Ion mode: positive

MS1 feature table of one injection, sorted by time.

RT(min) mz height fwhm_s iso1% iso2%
0.07 130.966 4.7e1 14 - -
0.08 142.962 1.7e1 6 - -
0.11 114.965 1.2e1 4 - -
0.13 186.959 3.0e1 7 - -
0.20 128.951 3.6e1 6 - -
0.21 158.004 1.6e1 3 - -
0.25 145.955 1.7e1 8 - -
0.31 118.946 1.2e1 15 - -
0.33 139.961 1.7e1 7 - -
0.33 102.088 1.1e1 12 - -
0.34 158.963 6.4e1 27 - -
0.35 186.954 2.1e1 15 - -
0.36 117.937 2.4e1 20 - -
0.36 130.968 3.8e1 7 - -
0.41 128.950 3.7e1 18 - -
0.41 130.965 3.3e1 6 - -
0.41 142.963 1.5e1 6 - -
0.45 158.000 1.4e1 8 - -
0.47 102.095 1.2e1 3 - -
0.50 145.929 2.8e1 3 - -
0.50 139.980 1.2e1 3 - -
0.51 143.956 2.3e1 3 - -
0.52 114.969 1.3e1 3 - -
0.54 117.932 3.0e1 4 - -
0.55 158.003 1.4e1 6 - -
0.57 186.957 2.8e1 5 - -
0.58 130.967 3.8e1 14 - -
0.59 143.960 1.8e1 6 - -
0.62 135.947 1.2e1 8 - -
0.65 142.962 1.8e1 5 - -
0.67 117.933 2.4e1 2 - -
0.68 146.164 4.6e1 4 - -
0.69 186.958 2.0e1 3 - -
0.70 498.907 5.6e1 4 - -
0.70 132.999 4.8e1 3 - -
0.70 117.946 3.9e1 4 - -
0.70 454.888 2.9e1 3 - -
0.70 838.836 1.7e1 3 - -
0.71 411.920 6.3e1 4 - -
0.71 613.866 6.3e1 5 - -
0.71 525.895 6.2e1 4 - -
0.71 296.944 6.0e1 4 - -
0.71 450.902 5.8e1 4 - -
0.71 243.018 5.8e1 3 - -
0.71 754.852 5.6e1 2 - -
0.71 110.263 5.4e1 3 - -
0.71 442.869 5.2e1 4 - -
0.71 482.852 4.2e1 3 - -
0.71 123.042 3.9e1 3 - -
0.71 116.987 3.8e1 5 - -
0.71 170.068 3.7e1 3 - -
0.71 497.910 3.4e1 4 - -
0.71 451.898 3.3e1 3 - -
0.71 185.960 3.2e1 4 - -
0.71 872.780 3.0e1 4 - -
0.71 682.813 2.9e1 3 - -
0.71 110.309 2.3e1 2 - -
0.71 681.809 2.3e1 3 - -
0.71 417.859 2.3e1 4 - -
0.71 828.795 2.2e1 3 - -
0.71 840.841 2.2e1 4 - -
0.71 770.823 2.1e1 2 - -
0.71 102.020 1.3e1 4 - -
0.72 452.899 6.1e1 3 - -
0.72 100.025 5.9e1 5 - -
0.72 481.841 5.2e1 4 - -
0.72 615.854 5.1e1 4 - -
0.72 327.893 5.0e1 4 - -
0.72 483.846 4.9e1 3 - -
0.72 263.935 4.6e1 3 - -
0.72 757.823 4.4e1 3 - -
0.72 105.004 3.8e1 5 - -
0.72 753.855 3.0e1 3 - -
0.72 680.824 3.0e1 3 - -
0.72 569.828 2.6e1 3 - -
0.72 267.929 2.5e1 4 - -
0.72 941.758 1.2e1 3 - -
0.73 244.871 5.7e1 4 - -
0.73 256.940 5.3e1 3 - -
0.73 152.037 3.0e1 4 - -
0.73 242.004 2.5e1 3 - -
0.73 151.953 1.9e1 5 - -
0.74 330.858 3.4e1 4 - -
0.74 149.951 3.1e1 4 - -
0.79 207.891 6.1e1 3 - -
0.80 1200.377 5.5e1 2 - -
0.80 1156.395 5.0e1 2 - -
0.84 187.029 6.4e1 4 - -
0.85 446.742 2.5e1 4 - -
0.85 472.854 2.5e1 4 - -
0.86 149.067 6.2e1 5 - -
0.86 177.062 3.8e1 4 - -
0.88 304.149 3.0e1 4 - -
0.92 364.068 6.2e1 3 - -
0.92 109.029 6.1e1 4 - -
0.92 115.039 3.2e1 4 - -
0.93 514.121 6.7e1 4 - -
0.93 885.231 6.3e1 2 - -
0.93 259.084 6.0e1 3 - -
0.93 835.247 4.1e1 3 - -
0.93 106.052 2.6e1 6 - -
0.94 696.217 6.3e1 2 - -
0.94 174.079 5.7e1 2 - -
0.94 1033.292 2.8e1 3 - -
0.95 381.546 6.9e1 3 - -
0.95 541.129 4.8e1 2 - -
0.95 396.038 4.1e1 3 - -
0.95 381.633 3.7e1 3 - -
0.95 697.211 3.6e1 3 - -
0.95 784.214 2.3e1 3 - -
0.96 576.083 3.9e1 4 - -
0.96 798.119 3.8e1 6 - -
0.96 775.127 3.6e1 7 - -
0.96 777.110 3.0e1 9 - -
0.96 455.013 6.9e1 6 - -
0.96 265.014 6.6e1 5 - -
0.96 1140.239 4.6e1 3 - -
0.96 1544.350 3.9e1 5 - -
0.96 354.097 2.9e1 4 - -
0.97 1201.223 6.6e1 6 - -
0.97 499.107 4.0e1 5 - -
0.97 1223.199 2.7e1 3 - -
0.98 585.099 5.6e1 3 - -
0.98 861.107 4.9e1 6 - -
0.98 264.016 4.3e1 6 - -
0.99 519.002 5.2e1 5 - -
0.99 169.011 4.1e1 4 - -
0.99 805.167 3.8e1 7 - -
0.99 501.018 3.5e1 3 - -
0.99 1215.161 2.3e1 6 - -
1.00 1239.181 5.9e1 6 41 -
1.00 897.069 3.8e1 6 - -
1.00 244.001 2.8e1 4 - -
1.00 149.062 2.1e1 3 - -
1.01 457.014 3.5e1 7 - -
1.01 1223.170 1.5e1 4 - -
1.02 219.029 2.1e1 6 - -
1.02 105.112 1.7e1 6 - -
1.03 543.138 3.6e1 4 - -
1.03 432.157 1.9e1 7 - -
1.03 175.117 1.7e1 6 - -
1.04 1185.226 3.0e1 4 - -
1.04 836.109 2.6e1 6 - -
1.05 707.202 4.7e1 4 - -
1.05 275.989 4.5e1 8 - -
1.05 1065.288 3.8e1 3 - -
1.05 837.116 3.7e1 7 - -
1.05 145.050 3.0e1 8 - -
1.05 433.025 2.2e1 6 - -
1.05 541.134 1.6e1 5 - -
1.05 163.062 1.4e1 3 - -
1.06 739.142 5.2e1 8 31 -
1.06 576.090 4.6e1 5 - -
1.07 396.033 7.0e1 5 - -
1.07 776.096 4.5e1 3 - -
1.07 448.169 3.6e1 5 - -
1.07 806.166 1.6e1 4 - -
1.07 105.109 1.7e1 7 - -
1.07 838.127 1.5e1 6 - -
1.08 397.029 2.5e1 4 - -
1.08 230.993 2.5e1 5 - -
1.08 530.050 1.5e1 6 - -
1.10 189.035 1.7e1 7 - -
1.13 531.066 2.5e1 12 - -
1.13 533.054 1.6e1 5 - -
1.14 321.961 2.2e1 4 - -
1.14 143.033 1.4e1 2 - -
1.14 205.945 1.3e1 4 - -
1.15 396.026 4.3e1 7 - -
1.16 157.011 3.6e1 7 - -
1.19 143.029 1.4e1 3 - -
1.20 150.064 2.0e1 4 - -
1.20 489.182 1.9e1 2 - -
1.21 230.992 3.3e1 9 - -
1.21 576.101 1.8e1 4 - -
1.22 543.125 5.7e1 4 - -
1.22 460.210 1.3e1 2 - -
1.23 141.960 2.2e1 5 - -
1.23 325.042 6.6e1 5 - -
1.24 362.992 4.3e1 8 - -
1.24 133.062 2.2e1 6 - -
1.24 589.049 1.8e1 6 - -
1.25 588.065 1.2e1 6 - -
1.26 476.160 3.3e1 6 - -
1.27 130.968 1.2e1 5 - -
1.29 396.032 4.9e1 8 - -
1.29 157.013 2.8e1 6 - -
1.30 141.957 3.0e1 4 - -
1.31 174.072 2.3e1 5 - -
1.31 516.163 1.5e1 2 - -
1.32 152.055 6.9e1 4 - -
1.32 338.098 2.0e1 6 - -
1.33 136.061 6.6e1 3 - -
1.33 112.048 2.5e1 2 - -
1.33 440.017 1.5e1 7 - -
1.34 124.038 4.7e1 3 - -
1.34 157.011 3.3e1 5 - -
1.34 287.972 1.8e1 4 - -
1.36 129.016 4.8e1 3 - -
1.36 134.044 2.7e1 4 - -
